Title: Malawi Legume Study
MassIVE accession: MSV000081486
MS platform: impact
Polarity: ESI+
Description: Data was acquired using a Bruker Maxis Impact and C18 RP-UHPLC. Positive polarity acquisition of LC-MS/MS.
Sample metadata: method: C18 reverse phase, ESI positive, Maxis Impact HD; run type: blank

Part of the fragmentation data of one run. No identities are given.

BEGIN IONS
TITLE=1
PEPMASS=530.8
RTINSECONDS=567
227.0 100
159.0 48
91.0 37
190.9 12
336.9 7
228.0 6
157.0 6
509.0 5
401.0 5
316.9 5
452.8 5
443.2 4
190.9 4
255.9 4
259.1 4
451.0 4
530.8 4
294.9 4
END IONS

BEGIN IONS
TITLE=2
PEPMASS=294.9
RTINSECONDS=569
91.0 100
159.0 82
227.0 62
293.1 10
295.2 7
122.1 6
149.1 5
101.7 5
82.9 4
151.0 4
210.1 4
295.0 4
293.2 3
295.3 3
225.0 3
END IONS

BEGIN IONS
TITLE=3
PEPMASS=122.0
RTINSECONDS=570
122.0 100
122.1 42
122.1 21
121.9 12
82.1 10
END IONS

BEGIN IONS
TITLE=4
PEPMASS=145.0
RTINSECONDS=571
122.0 100
145.0 35
132.0 11
124.0 6
END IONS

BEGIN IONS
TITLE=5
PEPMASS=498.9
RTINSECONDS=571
227.0 100
159.0 58
294.9 16
91.0 14
184.9 9
227.0 9
135.0 7
226.9 7
245.0 7
362.9 7
335.0 6
155.0 6
160.3 5
255.1 5
182.9 5
190.9 5
455.0 5
496.4 5
END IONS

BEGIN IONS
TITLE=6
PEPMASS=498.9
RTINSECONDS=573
227.0 100
91.0 57
159.0 44
362.9 29
184.9 19
296.0 13
295.0 11
226.9 10
191.0 9
197.0 9
263.9 9
284.8 8
439.2 8
496.3 8
296.9 7
496.5 7
344.2 7
499.0 7
END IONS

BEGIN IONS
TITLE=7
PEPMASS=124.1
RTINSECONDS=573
124.1 100
124.0 5
83.1 4
95.1 1
121.1 1
124.0 1
END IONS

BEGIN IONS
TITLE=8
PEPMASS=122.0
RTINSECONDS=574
122.0 100
122.1 12
80.9 10
END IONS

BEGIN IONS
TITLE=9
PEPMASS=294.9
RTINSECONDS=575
91.0 100
159.0 81
227.0 34
227.0 5
177.1 5
193.2 4
182.0 4
252.9 4
268.1 3
293.1 3
160.0 3
295.0 3
250.1 3
161.4 2
END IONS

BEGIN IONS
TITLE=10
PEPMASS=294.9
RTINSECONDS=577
91.0 100
227.0 82
159.0 65
254.3 9
89.8 5
92.0 5
213.1 5
238.0 5
144.0 4
195.1 4
88.0 4
153.7 4
125.1 3
185.9 3
END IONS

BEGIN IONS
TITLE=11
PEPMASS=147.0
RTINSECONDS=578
124.0 100
147.0 29
134.0 11
122.0 9
123.0 5
125.0 5
119.1 2
147.1 2
147.1 2
END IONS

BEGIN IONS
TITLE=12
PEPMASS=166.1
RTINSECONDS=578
166.1 100
124.1 60
148.1 21
125.1 11
166.1 9
108.1 5
END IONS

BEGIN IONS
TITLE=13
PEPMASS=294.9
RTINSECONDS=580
159.0 100
91.0 100
227.0 52
229.0 5
160.0 5
247.2 4
88.0 3
235.2 3
295.0 3
118.1 3
228.0 3
254.1 3
280.1 3
235.1 2
END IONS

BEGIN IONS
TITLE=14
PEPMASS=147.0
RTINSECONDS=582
124.0 100
147.0 31
134.0 15
123.0 8
END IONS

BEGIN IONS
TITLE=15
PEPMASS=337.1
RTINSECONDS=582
337.1 100
226.9 8
255.0 7
134.0 7
269.0 7
135.0 7
149.0 6
213.1 6
291.3 6
281.2 5
335.2 5
267.0 5
337.0 5
END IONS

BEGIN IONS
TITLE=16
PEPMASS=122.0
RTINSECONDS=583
122.0 100
122.1 24
121.9 7
121.1 6
END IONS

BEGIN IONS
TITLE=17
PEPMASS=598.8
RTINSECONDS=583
227.0 100
159.0 41
362.9 37
596.6 34
294.9 29
578.6 22
363.9 15
430.9 13
91.0 10
320.9 10
295.9 9
182.9 9
228.0 8
257.0 8
188.1 8
283.3 8
414.0 8
523.5 7
END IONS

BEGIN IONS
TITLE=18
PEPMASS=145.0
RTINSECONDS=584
122.0 100
145.0 25
132.0 12
104.0 3
124.0 2
145.0 2
END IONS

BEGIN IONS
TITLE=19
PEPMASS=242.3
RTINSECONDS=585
242.3 100
108.0 16
85.1 6
242.1 5
127.0 5
175.0 4
174.0 4
206.6 4
END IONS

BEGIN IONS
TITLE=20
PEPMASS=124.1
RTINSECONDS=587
124.1 100
124.0 10
124.1 1
83.1 1
124.0 1
102.9 1
89.1 1
107.1 1
END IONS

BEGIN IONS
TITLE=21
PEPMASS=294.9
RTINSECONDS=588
159.0 100
227.0 71
91.0 70
295.1 4
295.2 3
92.0 3
161.0 3
109.0 3
273.0 3
235.1 2
295.3 2
227.9 2
END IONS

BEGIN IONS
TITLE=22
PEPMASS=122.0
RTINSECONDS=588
122.0 100
122.1 50
121.9 7
END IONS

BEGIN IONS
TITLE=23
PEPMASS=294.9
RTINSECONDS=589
91.0 100
159.0 70
227.0 49
295.1 10
237.1 5
177.1 4
255.0 4
94.3 3
161.0 3
184.9 3
249.0 3
92.0 3
293.2 3
139.0 3
196.0 3
109.0 2
229.6 2
266.1 2
END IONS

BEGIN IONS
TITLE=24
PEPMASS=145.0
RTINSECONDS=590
122.0 100
145.0 24
132.0 11
124.0 5
123.0 3
END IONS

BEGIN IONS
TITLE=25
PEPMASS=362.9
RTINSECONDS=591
227.0 100
91.0 67
159.0 64
228.0 4
158.9 4
295.0 3
361.2 3
363.2 2
325.0 2
END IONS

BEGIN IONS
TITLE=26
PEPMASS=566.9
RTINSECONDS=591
227.0 100
430.9 48
91.0 28
362.9 28
294.9 23
159.0 21
310.3 14
564.6 14
365.0 9
252.3 8
180.0 8
361.2 8
547.5 8
316.9 7
324.2 7
216.9 7
282.3 7
233.0 7
END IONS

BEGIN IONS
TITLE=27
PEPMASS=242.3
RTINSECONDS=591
242.3 100
108.0 12
86.1 6
132.1 5
242.1 5
93.0 5
242.3 5
144.0 4
173.0 4
83.1 4
220.9 4
85.1 4
198.0 3
242.2 3
173.1 3
242.2 3
END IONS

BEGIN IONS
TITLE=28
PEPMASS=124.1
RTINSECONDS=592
124.1 100
124.0 4
83.1 2
88.9 1
107.1 1
124.0 1
END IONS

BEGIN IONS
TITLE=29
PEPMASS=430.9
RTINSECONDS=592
227.0 100
159.0 49
91.0 31
228.0 6
362.9 5
429.3 4
158.9 4
230.0 4
294.9 4
375.2 3
184.9 3
190.9 3
158.9 3
428.4 3
128.9 3
226.9 3
247.1 3
245.1 3
END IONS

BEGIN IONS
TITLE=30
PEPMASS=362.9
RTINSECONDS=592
91.0 100
159.0 70
226.9 63
184.9 8
361.1 8
195.0 5
209.0 4
216.9 4
297.0 4
276.9 4
158.0 4
228.0 3
160.0 3
295.0 3
322.8 3
92.0 3
250.9 3
361.4 3
END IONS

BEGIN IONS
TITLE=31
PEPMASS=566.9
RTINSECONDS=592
227.0 100
430.9 21
159.0 21
362.9 16
294.9 16
91.0 11
228.0 7
282.3 7
567.2 5
433.0 4
310.3 4
432.9 4
165.0 4
300.3 4
411.1 4
385.2 3
250.9 3
306.0 3
END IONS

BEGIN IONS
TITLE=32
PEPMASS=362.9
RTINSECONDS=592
227.0 100
159.0 87
91.0 63
228.0 5
363.2 4
250.9 3
209.7 3
363.1 3
99.2 2
160.0 2
363.2 2
363.0 2
160.9 2
163.0 2
196.3 2
224.9 2
END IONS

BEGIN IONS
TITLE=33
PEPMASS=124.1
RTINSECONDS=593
124.1 100
123.1 11
124.0 8
124.0 1
END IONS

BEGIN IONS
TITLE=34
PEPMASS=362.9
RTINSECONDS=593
227.0 100
159.0 68
91.0 63
361.1 10
294.9 6
363.1 5
295.9 4
142.9 4
226.9 4
226.9 3
256.1 3
277.1 3
319.0 3
93.0 3
228.0 3
240.1 3
223.0 3
249.1 3
END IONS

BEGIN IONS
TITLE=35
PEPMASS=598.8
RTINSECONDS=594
227.0 100
159.0 30
91.0 19
362.9 19
294.9 15
430.9 11
121.0 9
228.0 8
107.8 5
257.0 5
581.5 5
133.0 5
596.6 5
148.0 5
184.9 5
348.0 5
326.9 4
200.4 4
END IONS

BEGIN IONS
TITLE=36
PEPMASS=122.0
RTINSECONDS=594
122.0 100
122.1 14
83.1 5
104.0 5
END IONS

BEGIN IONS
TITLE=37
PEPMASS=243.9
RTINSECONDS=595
242.3 100
108.0 23
91.0 9
124.1 7
242.2 7
200.0 6
244.1 6
244.3 6
127.1 6
144.0 5
184.1 5
86.1 4
85.1 4
144.1 4
175.9 4
244.1 4
221.0 4
END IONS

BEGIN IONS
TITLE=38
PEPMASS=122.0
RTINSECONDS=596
122.0 100
122.1 11
81.0 6
122.1 5
END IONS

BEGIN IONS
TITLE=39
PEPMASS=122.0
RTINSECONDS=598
122.0 100
122.1 24
121.1 6
END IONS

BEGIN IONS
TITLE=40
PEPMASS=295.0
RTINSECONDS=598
91.0 100
159.0 97
227.0 76
254.3 6
108.0 4
248.1 3
160.0 3
229.0 2
253.0 2
END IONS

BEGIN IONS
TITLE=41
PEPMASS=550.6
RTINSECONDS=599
550.6 100
298.3 15
227.0 8
194.5 3
216.7 3
213.0 3
108.0 3
548.4 3
280.9 3
353.0 3
279.8 3
211.0 3
512.0 3
80.9 2
343.2 2
507.0 2
481.3 2
401.4 2
END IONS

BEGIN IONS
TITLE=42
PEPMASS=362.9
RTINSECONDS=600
91.0 100
227.0 93
159.0 89
228.0 6
194.0 4
297.8 3
361.1 3
162.0 3
229.0 3
293.1 3
149.0 2
184.9 2
295.0 2
361.2 2
363.0 2
361.2 2
END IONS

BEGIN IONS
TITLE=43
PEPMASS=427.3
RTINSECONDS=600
227.0 100
91.0 74
159.0 42
427.3 15
359.2 10
230.2 10
427.3 9
425.3 7
427.5 7
190.9 7
255.9 7
176.0 6
312.8 6
235.1 6
425.2 6
305.6 6
427.2 6
427.2 5
END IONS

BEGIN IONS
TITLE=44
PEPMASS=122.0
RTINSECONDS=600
122.0 100
122.1 16
104.0 8
END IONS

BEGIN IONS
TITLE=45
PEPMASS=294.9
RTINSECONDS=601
91.0 100
159.0 76
227.0 70
229.0 4
212.1 4
227.9 3
92.0 3
267.1 3
293.2 3
295.1 3
158.9 3
245.0 3
158.9 3
229.6 3
226.8 3
171.1 2
175.0 2
227.2 2
END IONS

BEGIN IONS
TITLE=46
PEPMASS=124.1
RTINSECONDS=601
124.1 100
124.0 4
83.1 3
124.0 2
103.5 1
96.1 1
84.1 1
END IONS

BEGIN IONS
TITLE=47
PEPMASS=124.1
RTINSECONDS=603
124.1 100
124.0 8
83.1 4
107.1 1
123.9 1
END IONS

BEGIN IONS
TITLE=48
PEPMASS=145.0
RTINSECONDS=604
122.0 100
145.0 28
132.0 14
124.0 5
104.0 2
END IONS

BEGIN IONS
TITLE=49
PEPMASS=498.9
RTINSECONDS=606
227.0 100
91.0 17
159.0 17
362.9 8
294.9 6
228.0 4
496.3 3
226.7 2
END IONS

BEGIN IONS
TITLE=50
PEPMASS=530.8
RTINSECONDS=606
227.0 100
159.0 40
91.0 31
362.9 16
394.9 8
417.2 6
336.9 6
190.0 5
217.8 5
465.2 5
527.6 5
92.0 4
151.1 4
481.0 4
228.0 4
229.0 4
259.0 4
393.0 4
END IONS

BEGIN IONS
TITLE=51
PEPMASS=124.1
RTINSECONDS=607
124.1 100
124.0 4
124.3 1
124.0 1
83.1 1
123.9 1
107.0 1
84.0 1
END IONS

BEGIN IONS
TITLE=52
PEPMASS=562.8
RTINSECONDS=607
227.0 100
159.0 95
91.0 53
559.5 47
362.9 37
560.5 30
559.4 27
561.1 27
326.9 25
515.3 17
560.4 15
282.3 12
229.0 12
135.0 10
264.3 10
121.0 10
271.9 10
294.9 10
END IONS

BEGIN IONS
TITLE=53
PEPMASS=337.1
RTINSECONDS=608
337.1 100
337.2 17
135.0 16
215.2 10
222.1 9
322.7 9
133.0 7
269.1 7
154.5 6
318.2 6
155.1 6
185.9 6
145.0 5
337.0 5
END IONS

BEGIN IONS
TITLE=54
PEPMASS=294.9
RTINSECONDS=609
91.0 100
159.0 87
227.0 51
160.0 4
149.0 4
295.2 3
161.0 2
251.2 2
254.1 2
END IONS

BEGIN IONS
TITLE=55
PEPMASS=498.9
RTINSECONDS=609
227.0 100
159.0 40
91.0 31
362.9 27
294.9 13
158.9 5
184.9 5
496.3 4
160.0 4
101.1 4
496.3 3
161.0 3
431.1 3
320.9 3
327.9 3
295.1 3
393.3 3
430.9 3
END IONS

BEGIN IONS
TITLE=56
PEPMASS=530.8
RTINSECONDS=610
227.0 100
159.0 38
91.0 21
228.0 9
92.0 6
327.0 6
223.0 5
329.0 5
121.0 4
294.9 4
177.0 3
285.0 3
226.9 3
327.2 3
395.0 3
530.9 3
362.9 3
451.0 3
END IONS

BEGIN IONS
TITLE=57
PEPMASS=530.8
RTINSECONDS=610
227.0 100
159.0 33
91.0 15
294.9 5
228.0 5
362.9 4
397.0 3
400.0 3
299.1 3
381.9 3
426.8 3
530.8 2
91.5 2
143.3 2
153.0 2
103.0 2
259.0 2
339.3 2
END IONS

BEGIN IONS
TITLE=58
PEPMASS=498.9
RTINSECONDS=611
227.0 100
159.0 20
91.0 11
362.9 10
228.0 5
294.9 4
430.9 3
184.9 2
92.0 2
END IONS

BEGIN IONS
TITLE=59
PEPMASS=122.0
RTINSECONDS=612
122.0 100
122.1 16
122.1 16
121.1 10
121.1 9
END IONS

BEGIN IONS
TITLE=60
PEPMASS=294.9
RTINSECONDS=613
91.0 100
159.0 75
227.0 53
228.0 4
184.2 3
295.2 3
121.8 3
158.9 3
127.0 3
161.0 2
174.1 2
253.1 2
160.0 2
151.0 2
END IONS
